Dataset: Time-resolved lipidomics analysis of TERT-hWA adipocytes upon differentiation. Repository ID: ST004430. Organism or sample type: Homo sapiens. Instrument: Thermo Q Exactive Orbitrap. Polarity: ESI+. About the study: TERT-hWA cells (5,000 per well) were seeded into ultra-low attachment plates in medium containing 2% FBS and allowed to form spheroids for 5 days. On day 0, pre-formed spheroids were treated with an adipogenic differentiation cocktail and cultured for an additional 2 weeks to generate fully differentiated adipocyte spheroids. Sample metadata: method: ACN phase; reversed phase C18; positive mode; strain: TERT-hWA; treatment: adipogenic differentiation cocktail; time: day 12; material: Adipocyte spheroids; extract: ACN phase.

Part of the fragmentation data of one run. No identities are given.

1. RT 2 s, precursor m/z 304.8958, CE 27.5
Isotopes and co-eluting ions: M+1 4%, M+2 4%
mz,intensity
90.9773,100
97.0066,5
164.9206,4
168.9672,3

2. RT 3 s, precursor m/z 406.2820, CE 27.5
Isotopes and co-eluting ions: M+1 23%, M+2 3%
mz,intensity
90.9774,35
109.0685,24
126.8690,21
129.0185,43
150.9301,21
151.9109,22
164.9210,100
185.0814,59
200.8342,24
314.9926,23
327.3617,23

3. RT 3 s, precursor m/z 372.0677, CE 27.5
mz,intensity
52.0090,22
52.9189,24
58.8989,26
82.0462,25
90.9773,50
97.0082,86
98.9849,100
166.0202,28
174.9928,56
195.8615,25
203.1815,24
260.0179,42
264.2268,24
270.3135,24
277.0645,26
327.0779,63

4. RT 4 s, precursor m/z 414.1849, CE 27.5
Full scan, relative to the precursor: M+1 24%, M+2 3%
mz,intensity
69.0800,21
80.9486,28
90.9775,43
97.0075,58
136.8272,26
164.9211,45
214.1325,23
326.6581,22
327.0788,100

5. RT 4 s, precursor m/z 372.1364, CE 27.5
mz,intensity
73.0292,46
90.9774,72
97.0067,86
98.9848,100
127.9613,45
174.9926,64
213.2733,39
224.2137,41
266.0526,34
278.8094,35
325.9825,41
327.0789,63

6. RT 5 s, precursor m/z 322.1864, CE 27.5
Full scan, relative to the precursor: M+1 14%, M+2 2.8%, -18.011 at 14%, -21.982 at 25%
mz,intensity
84.0131,37
89.0604,41
90.9773,49
97.0084,100
107.9674,53
157.8915,41
165.9982,38
262.1584,46
286.7653,39

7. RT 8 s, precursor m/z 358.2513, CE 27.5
mz,intensity
55.9015,10
59.0501,12
66.9439,8
69.9227,11
90.9772,15
91.0549,82
92.9183,9
97.0053,10
97.0082,28
97.8946,9
101.0042,8
138.0474,10
149.0238,37
164.9210,100
195.8045,11
209.0814,9
215.0842,26
222.8796,36
232.9090,17
254.9725,9
347.9503,11

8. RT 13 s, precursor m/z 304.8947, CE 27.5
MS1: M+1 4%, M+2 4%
mz,intensity
65.9943,5
65.9963,12
90.9773,100
97.0056,3
97.0086,3
164.9207,2

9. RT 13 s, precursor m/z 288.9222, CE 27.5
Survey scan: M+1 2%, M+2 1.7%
mz,intensity
90.9773,100
97.0068,3
220.9350,18

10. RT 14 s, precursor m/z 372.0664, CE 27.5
mz,intensity
85.0312,26
90.9773,36
97.0071,100
98.9849,62
174.2143,25
174.9930,69
279.9141,27
327.0793,49

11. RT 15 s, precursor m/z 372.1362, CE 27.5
mz,intensity
59.9027,29
90.9773,73
97.0060,62
97.0087,74
98.9771,34
98.9848,100
174.9924,40
213.8777,36
271.3123,39
327.0785,92
345.8748,36

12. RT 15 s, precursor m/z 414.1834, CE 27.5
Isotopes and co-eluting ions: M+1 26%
mz,intensity
58.9463,23
71.9640,22
80.9486,28
85.8833,21
90.9772,64
97.0061,71
97.0095,44
158.9650,27
163.0012,22
252.8714,22
254.9534,24
327.0784,100
369.1262,26

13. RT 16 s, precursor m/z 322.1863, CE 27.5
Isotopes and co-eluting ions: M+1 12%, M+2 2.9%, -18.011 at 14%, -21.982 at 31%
mz,intensity
92.9404,16
97.0075,100
102.8514,17
107.9674,29
113.0703,16
135.1807,16
155.0286,18
157.0500,21
187.0967,40
213.9488,20
298.9710,18

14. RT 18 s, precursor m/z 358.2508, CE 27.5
mz,intensity
65.9167,48
65.9187,48
72.8876,8
80.9487,11
90.9774,14
91.0550,76
97.0074,35
103.8644,8
118.9938,8
137.0825,8
149.0237,31
164.9209,100
205.0858,8
211.1875,8
215.0835,20
222.8795,38
232.9084,13
257.1404,8
275.1413,14

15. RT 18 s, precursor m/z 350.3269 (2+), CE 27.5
mz,intensity
50.6255,9
55.2876,7
55.3701,7
57.0708,8
62.1010,6
65.8368,100
71.0863,9
71.3377,7
73.9622,8
80.9487,9
84.3982,7
89.0604,33
90.5907,6
90.9773,27
97.0057,12
97.0090,14
106.7910,7
133.0865,12
138.4484,7
139.1144,7
144.3993,7
144.9618,7
151.0968,74
164.9210,18
169.3878,7
172.7150,7
246.0074,7
255.3649,6
285.5827,10
359.4891,8
498.6705,8
510.6012,7
525.0371,7
552.7808,7
565.3378,8
570.1328,8

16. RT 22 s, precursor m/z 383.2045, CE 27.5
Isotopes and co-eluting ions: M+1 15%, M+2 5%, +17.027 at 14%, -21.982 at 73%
mz,intensity
90.9773,23
97.0056,14
97.0089,25
140.0449,7
164.9208,100
207.8416,7
241.9086,8
284.8698,10
298.0901,7
383.2051,88

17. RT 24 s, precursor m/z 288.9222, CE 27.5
mz,intensity
90.9773,100
97.0087,2
220.9351,17

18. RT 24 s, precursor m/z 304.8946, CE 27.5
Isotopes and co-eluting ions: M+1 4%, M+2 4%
mz,intensity
65.9975,17
65.9995,2
90.9773,100
97.0071,7
164.9214,2

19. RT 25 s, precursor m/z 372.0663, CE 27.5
mz,intensity
81.9230,26
97.0073,74
98.9849,100
113.0824,24
162.2048,25
174.9924,32
251.0006,27
288.7260,26
327.0795,47

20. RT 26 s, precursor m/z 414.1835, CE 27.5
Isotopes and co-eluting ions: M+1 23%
mz,intensity
84.9067,19
88.0767,23
90.9774,37
97.0055,51
97.0089,73
98.0139,21
140.0308,20
214.8084,26
220.9354,28
221.1901,25
248.9793,24
327.0790,100

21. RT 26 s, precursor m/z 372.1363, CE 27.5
mz,intensity
79.0791,21
82.9454,24
82.9910,18
90.9774,82
97.0081,100
98.9848,71
153.8527,20
174.9927,44
202.7630,22
278.2822,22
288.3546,22
308.1522,21
327.0789,34
350.3781,18
355.9901,23
364.0703,20

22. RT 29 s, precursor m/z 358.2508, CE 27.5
mz,intensity
50.0588,10
61.8905,11
66.0616,27
66.0635,100
90.9774,18
91.0550,99
97.0075,43
98.0226,10
103.9723,10
135.8885,10
149.0237,47
156.9569,10
164.9209,100
192.0906,12
213.7987,12
215.0837,46
222.8798,40
232.9080,13
248.9722,11
257.2240,14
275.1421,12
329.7504,11

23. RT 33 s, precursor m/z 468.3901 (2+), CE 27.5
mz,intensity
66.3949,14
66.3968,11
66.4003,36
66.4021,74
67.5753,11
71.8755,12
73.6861,12
74.6070,11
80.9487,13
89.0604,75
97.0085,26
128.9539,31
133.0862,100
134.3749,12
135.3531,10
143.8415,10
147.9987,14
149.0235,12
164.9211,13
177.1128,34
226.3938,11
232.9773,11
247.0043,12
264.9282,13
283.1756,63
307.6860,12
314.1588,12
322.4831,13
339.9084,12
402.7852,12
473.8784,13
531.9485,12
642.3489,13
655.3442,13
685.1852,13

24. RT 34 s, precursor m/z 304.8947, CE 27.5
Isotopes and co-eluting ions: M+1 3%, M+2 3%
mz,intensity
90.9774,100
97.0056,3
97.0086,3
236.9082,2

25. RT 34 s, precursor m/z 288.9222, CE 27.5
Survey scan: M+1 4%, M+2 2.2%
mz,intensity
90.9773,100
97.0082,4
220.9350,18

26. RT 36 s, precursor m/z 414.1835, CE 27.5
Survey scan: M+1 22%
mz,intensity
51.9832,8
63.0931,8
65.9879,17
65.9897,100
90.9773,24
97.0085,21
108.0685,9
116.9469,9
164.9210,17
176.9380,8
204.2539,10
278.1592,9
327.0794,17
369.1250,12
406.2771,13

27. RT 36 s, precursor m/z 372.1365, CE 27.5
mz,intensity
54.9425,29
90.9773,100
97.0084,76
98.9848,78
101.0577,27
120.8980,32
123.8811,25
125.9195,25
174.9927,90
297.2651,28
300.2002,27
309.3057,28
327.0786,76
346.2374,26
359.0855,25

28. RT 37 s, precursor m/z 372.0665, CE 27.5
mz,intensity
65.8814,100
65.8834,64
90.9773,20
97.0070,55
98.9847,38
99.8534,13
108.1221,11
126.1520,13
130.9297,12
174.9928,29
279.7206,11
327.0788,34
348.1004,14

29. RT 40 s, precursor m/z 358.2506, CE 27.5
mz,intensity
56.0508,7
70.0253,7
81.9269,8
90.9773,8
91.0549,69
97.0056,15
97.0086,16
135.8314,8
149.0237,22
164.9210,100
184.1994,9
215.0838,23
222.8793,43
232.9086,22
271.1465,13
299.9886,9
351.3735,11

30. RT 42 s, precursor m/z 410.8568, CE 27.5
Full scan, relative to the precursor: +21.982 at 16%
mz,intensity
64.0063,14
64.8941,15
70.9215,14
80.9486,91
81.1144,13
93.0668,14
97.0063,42
97.0092,31
147.1506,15
164.9210,100
216.9238,17
222.8795,26
224.8762,39
228.9113,18
287.9134,16
322.0622,14
327.0777,83
369.1263,30

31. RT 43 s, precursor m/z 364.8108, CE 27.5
mz,intensity
62.0911,38
89.0604,81
97.0054,45
97.0081,100
108.8760,51
144.9241,37
185.0425,57
245.9268,45
259.2784,46
259.7563,42
342.3666,43

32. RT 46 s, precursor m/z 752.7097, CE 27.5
mz,intensity
66.0900,12
66.0932,5
80.9486,40
82.9456,16
90.9773,21
97.0072,5
158.9644,20
196.8657,16
198.8626,19
206.8943,27
208.8914,27
216.9232,100
218.9202,67
226.9520,94
254.8241,33
256.8213,68
258.8184,23
264.8531,21
266.8501,27
276.8796,5
284.9106,6
314.7800,15
324.8095,7
344.8666,18
352.8980,11
354.8951,8
372.7392,13
374.7361,13
380.7709,6
382.7677,20
384.7643,9
412.8545,9
430.6975,12
432.6945,18
440.7260,6
442.7234,5

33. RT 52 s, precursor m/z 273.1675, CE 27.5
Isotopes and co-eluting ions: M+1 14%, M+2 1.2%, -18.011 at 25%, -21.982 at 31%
mz,intensity
161.1005,1
273.1678,100

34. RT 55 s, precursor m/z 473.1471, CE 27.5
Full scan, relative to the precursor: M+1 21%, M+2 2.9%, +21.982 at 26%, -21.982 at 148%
mz,intensity
80.9485,1
82.9456,1
90.9772,1
97.0075,2
132.0875,1
205.0240,1
234.8020,1
263.8180,1
302.0636,1
409.1759,33
417.0850,4
447.6568,1
450.2038,1
473.1476,100

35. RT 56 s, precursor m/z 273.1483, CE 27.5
mz,intensity
74.0972,100
96.9224,24
97.0081,29
181.0894,22
229.1221,33
255.1384,27
255.1751,30

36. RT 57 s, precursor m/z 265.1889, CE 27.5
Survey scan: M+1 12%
mz,intensity
80.9486,2
181.0652,3
191.1045,1
265.1892,100

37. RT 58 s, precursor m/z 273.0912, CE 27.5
mz,intensity
66.0618,1
74.0972,2
96.9224,1
97.0080,1
99.0811,1
117.1110,1
153.9944,1
180.0812,1
181.0887,1
188.9687,1
204.1044,1
246.0267,1
255.1752,2
273.0916,100

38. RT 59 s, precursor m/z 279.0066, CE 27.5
mz,intensity
57.0708,16
59.0500,5
80.9486,15
82.9456,4
87.0447,3
87.0811,8
97.0062,3
149.0237,100
167.0340,3
191.0706,15
201.0470,3
209.0814,12
219.0576,26

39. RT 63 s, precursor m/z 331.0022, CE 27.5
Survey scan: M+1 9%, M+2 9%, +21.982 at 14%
mz,intensity
98.9848,100
100.9890,3
116.9954,2
159.0421,22
174.9925,7
176.9897,10
237.0473,3

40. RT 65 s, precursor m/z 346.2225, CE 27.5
mz,intensity
62.9770,13
80.9485,24
83.0819,12
97.0062,31
97.0092,28
98.9848,100
113.0602,39
159.0421,16
172.9561,37
174.9533,25
174.9927,37
175.9563,21
176.9895,24
190.9669,21
199.1557,13
261.7638,13
271.1640,14
286.1270,27
